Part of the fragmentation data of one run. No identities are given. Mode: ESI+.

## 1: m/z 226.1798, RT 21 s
55.0557 (12), 60.0807 (17), 81.0677 (5), 88.1093 (19), 89.0568 (8), 89.1143 (12), 102.1253 (87), 103.0362 (8), 103.1295 (100), 120.0827 (9), 149.0200 (11), 163.0929 (27), 166.0439 (10), 180.1710 (20), 184.0733 (6), 208.0400 (12), 208.0543 (6), 208.1632 (26), 209.0986 (50), 209.1317 (18), 209.1465 (10), 209.1777 (22)

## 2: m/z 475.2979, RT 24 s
112.8948 (21), 114.8923 (54), 136.9390 (21), 138.9371 (7), 212.8690 (6), 218.9421 (6), 278.8988 (7), 279.0379 (5), 292.8741 (14), 294.8721 (100), 294.9278 (11), 295.8764 (11), 310.8454 (12), 311.0658 (4), 311.8505 (3), 316.9193 (5), 318.9167 (5), 376.8736 (3), 376.9302 (17), 377.0203 (3), 377.0677 (4), 392.9055 (15)

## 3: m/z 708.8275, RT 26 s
136.9392 (22), 218.9423 (16), 234.9163 (60), 316.9197 (58), 332.8940 (65), 414.8967 (47), 430.8705 (8), 512.8738 (85), 528.8495 (14), 610.7708 (2), 610.8514 (100), 626.8250 (3), 708.8285 (49)

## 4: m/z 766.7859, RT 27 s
136.9388 (11), 218.9421 (10), 234.9172 (23), 236.9138 (8), 292.8751 (69), 308.8492 (25), 316.9200 (29), 318.9179 (9), 332.8936 (17), 334.8908 (9), 390.8540 (13), 414.8964 (11), 416.8992 (8), 472.8551 (31), 488.8294 (43), 496.9016 (7), 512.8752 (9), 514.8720 (11), 570.8328 (52), 586.8054 (45), 668.8093 (49), 766.7922 (100)

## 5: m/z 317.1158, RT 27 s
136.9397 (100), 218.9424 (42), 234.9161 (17), 317.1140 (18)

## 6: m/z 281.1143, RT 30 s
94.9277 (1), 96.9277 (3), 107.0469 (1), 114.8933 (3), 119.0500 (5), 136.9775 (2), 138.9745 (16), 149.0229 (24), 150.0251 (29), 151.0277 (40), 161.0310 (4), 170.0918 (5), 179.0944 (5), 188.0987 (2), 198.8623 (4), 205.0829 (2), 206.0947 (5), 207.0896 (9), 281.1140 (100)

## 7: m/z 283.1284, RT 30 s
91.0532 (2), 91.0613 (1), 107.0845 (3), 114.9611 (15), 119.0477 (29), 153.0544 (1), 159.1169 (3), 171.0205 (5), 177.0932 (4), 213.1302 (8), 265.1064 (10), 283.1309 (100)

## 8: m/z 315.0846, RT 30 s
114.8930 (1), 116.8897 (1), 150.9758 (1), 176.8764 (6), 255.1596 (1), 297.1927 (2), 298.2727 (1), 315.0824 (100)

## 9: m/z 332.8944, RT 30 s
136.9395 (100), 176.8748 (7), 234.1707 (2), 234.9162 (79), 332.8917 (16)

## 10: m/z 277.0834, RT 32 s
96.9259 (14), 98.9763 (4), 111.0448 (2), 112.8954 (33), 115.0388 (5), 129.0161 (2), 139.0016 (8), 149.0236 (13), 156.9311 (12), 157.0132 (13), 157.0496 (51), 158.0492 (3), 159.1140 (5), 161.1005 (4), 183.1146 (4), 201.1301 (5), 203.0782 (5), 203.0911 (9), 221.1141 (5), 231.0865 (3), 235.1707 (7), 277.0813 (100)

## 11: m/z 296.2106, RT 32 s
94.0658 (1), 116.8939 (2), 120.0800 (1), 122.0955 (1), 131.0600 (2), 131.1037 (1), 138.9384 (2), 147.0912 (5), 149.0228 (23), 150.1262 (2), 166.0072 (2), 175.1219 (9), 184.0181 (2), 205.0843 (1), 240.0801 (1), 252.1494 (17), 252.8669 (1), 266.1634 (2), 278.1767 (2), 279.1903 (2), 280.1849 (4), 296.2121 (100)

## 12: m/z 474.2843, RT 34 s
59.0620 (6), 88.1133 (76), 294.9214 (2), 376.9313 (2), 392.9055 (2), 398.2386 (3), 414.2065 (19), 415.2202 (3), 432.2155 (2), 472.7411 (2), 474.2842 (100)

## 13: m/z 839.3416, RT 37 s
88.1135 (5), 398.2421 (12), 425.1360 (27), 453.1664 (100), 463.3632 (53), 464.3659 (60), 839.3406 (16)

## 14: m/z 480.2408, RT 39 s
398.2412 (100), 414.2116 (2), 480.2418 (15)

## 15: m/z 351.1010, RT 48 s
104.9934 (2), 186.9963 (1), 208.8725 (1), 351.0992 (100)

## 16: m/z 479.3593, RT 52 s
59.0624 (2), 88.1129 (18), 89.1149 (1), 102.1309 (2), 265.1801 (1), 308.1902 (2), 381.1201 (2), 392.2583 (2), 397.2270 (2), 419.2041 (3), 419.2374 (1), 479.3578 (100)

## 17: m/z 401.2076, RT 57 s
59.0617 (100), 88.1131 (23), 89.1156 (14), 119.0492 (2), 160.8965 (3), 220.9152 (3), 236.9458 (7), 269.9655 (3), 340.9722 (5), 341.0927 (27), 401.2094 (68)

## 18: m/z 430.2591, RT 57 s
88.1120 (100), 311.2908 (8), 430.2585 (31)

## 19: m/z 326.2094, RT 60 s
83.0897 (5), 98.9837 (10), 133.0998 (6), 144.0681 (6), 145.0629 (6), 173.0936 (14), 174.9895 (12), 175.1279 (5), 199.1489 (5), 201.1245 (51), 209.1153 (5), 221.1210 (7), 230.2501 (9), 253.1381 (6), 265.9689 (18), 266.1795 (6), 277.1785 (17), 285.1670 (8), 294.2077 (6), 309.2066 (33), 309.2303 (19), 326.2098 (100)

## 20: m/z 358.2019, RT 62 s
91.0541 (4), 98.9761 (5), 149.0229 (10), 205.0844 (4), 214.9528 (4), 229.0282 (6), 256.9631 (100), 265.0631 (2), 274.9743 (25), 284.2463 (2), 285.2440 (6), 292.9894 (3), 309.2417 (2), 313.1436 (13), 341.0922 (44), 341.2342 (4), 341.2720 (2), 341.3112 (3), 342.1911 (3), 358.1979 (25)

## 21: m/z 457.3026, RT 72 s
59.0624 (26), 88.1116 (1), 88.1189 (1), 111.0458 (1), 119.0834 (2), 127.0757 (1), 272.9095 (1), 298.9573 (1), 299.1608 (4), 336.8957 (2), 337.2030 (6), 354.9070 (4), 355.2155 (2), 374.9409 (7), 392.9799 (4), 396.9250 (7), 397.2637 (2), 399.2507 (6), 415.9569 (4), 438.9271 (2), 440.3534 (2), 457.3029 (100)

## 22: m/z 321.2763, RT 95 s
55.0595 (2), 98.9734 (2), 121.0279 (2), 127.0706 (10), 139.0725 (9), 149.0235 (10), 200.9726 (6), 209.1498 (81), 218.9751 (2), 219.1713 (3), 238.9281 (2), 238.9377 (4), 260.9595 (2), 262.9790 (3), 303.1111 (2), 303.1872 (2), 303.2315 (2), 321.2754 (100)

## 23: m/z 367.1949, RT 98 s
88.1121 (15), 89.1146 (6), 104.9999 (1), 133.0315 (1), 152.0128 (1), 171.1055 (1), 179.0452 (1), 191.0337 (1), 201.1226 (1), 209.0470 (1), 219.0677 (1), 229.0477 (1), 231.0668 (1), 249.0777 (1), 301.1396 (1), 321.1883 (1), 322.3044 (2), 325.1792 (1), 350.2964 (1), 367.1939 (100)

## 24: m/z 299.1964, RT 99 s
57.0733 (2), 59.0699 (1), 67.0574 (1), 78.9413 (1), 81.0694 (1), 95.0885 (1), 96.9507 (4), 119.0895 (1), 123.0790 (1), 130.9377 (28), 137.0959 (1), 153.0124 (3), 165.1248 (1), 171.1029 (1), 186.9997 (33), 187.0232 (1), 198.1188 (1), 243.0615 (13), 257.9629 (4), 281.2425 (2), 281.2603 (2), 299.1941 (100)

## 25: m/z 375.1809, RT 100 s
209.1162 (5), 223.1224 (5), 224.1248 (8), 237.1317 (9), 238.1445 (24), 239.1499 (35), 240.1555 (24), 252.1577 (5), 253.1649 (28), 254.1741 (23), 256.9669 (9), 274.9757 (4), 293.1768 (52), 311.1868 (6), 314.9233 (7), 315.1704 (11), 316.1890 (15), 345.2107 (6), 358.2294 (7), 359.2284 (67), 360.2360 (54), 375.1821 (100)

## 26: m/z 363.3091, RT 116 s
57.0742 (2), 89.0633 (13), 89.1134 (3), 98.9759 (2), 133.0864 (13), 149.0225 (9), 152.0633 (9), 153.0829 (5), 157.0051 (3), 175.1049 (6), 195.1205 (23), 233.0357 (3), 242.9833 (3), 251.0443 (100), 298.9369 (6), 302.9534 (8), 303.2162 (11)

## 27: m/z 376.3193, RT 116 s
137.0956 (1), 218.9461 (1), 256.9637 (12), 257.9612 (1), 292.2039 (2), 293.1861 (1), 302.1690 (2), 302.1893 (2), 335.1681 (3), 358.2723 (1), 359.2640 (2), 376.3171 (100)

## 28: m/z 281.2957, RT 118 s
57.0709 (1), 97.0784 (3), 111.0912 (1), 121.0262 (2), 122.0311 (4), 123.0349 (2), 149.0218 (33), 150.0253 (39), 151.0270 (55), 180.9773 (2), 205.0866 (1), 206.0876 (3), 207.0886 (10), 281.2943 (100)

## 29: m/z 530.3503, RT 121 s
85.0706 (17), 104.1056 (12), 133.1019 (88), 149.0958 (18), 153.0895 (22), 171.0993 (67), 189.1122 (58), 337.2016 (56), 471.2467 (13), 485.2866 (100), 485.3115 (40), 492.3728 (13), 493.3551 (27)

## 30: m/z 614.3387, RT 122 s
104.1074 (13), 327.2902 (2), 451.2205 (24), 473.2633 (43), 532.3371 (100), 554.3206 (14), 597.4553 (6), 614.3387 (73)

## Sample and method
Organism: Homo sapiens
Dose: 200 uM
Method: QTOF positive mode
Time: 24 h
Material: cells
Medium: delipidated serum DMEM
Genotype: non-target control
Treatment: oleic acid
Strain: Huh7 Lok cell line
Project: Metabolomics Workbench ST000685 - GNPS - Lipidomics analysis for human liver cell lines
Tags: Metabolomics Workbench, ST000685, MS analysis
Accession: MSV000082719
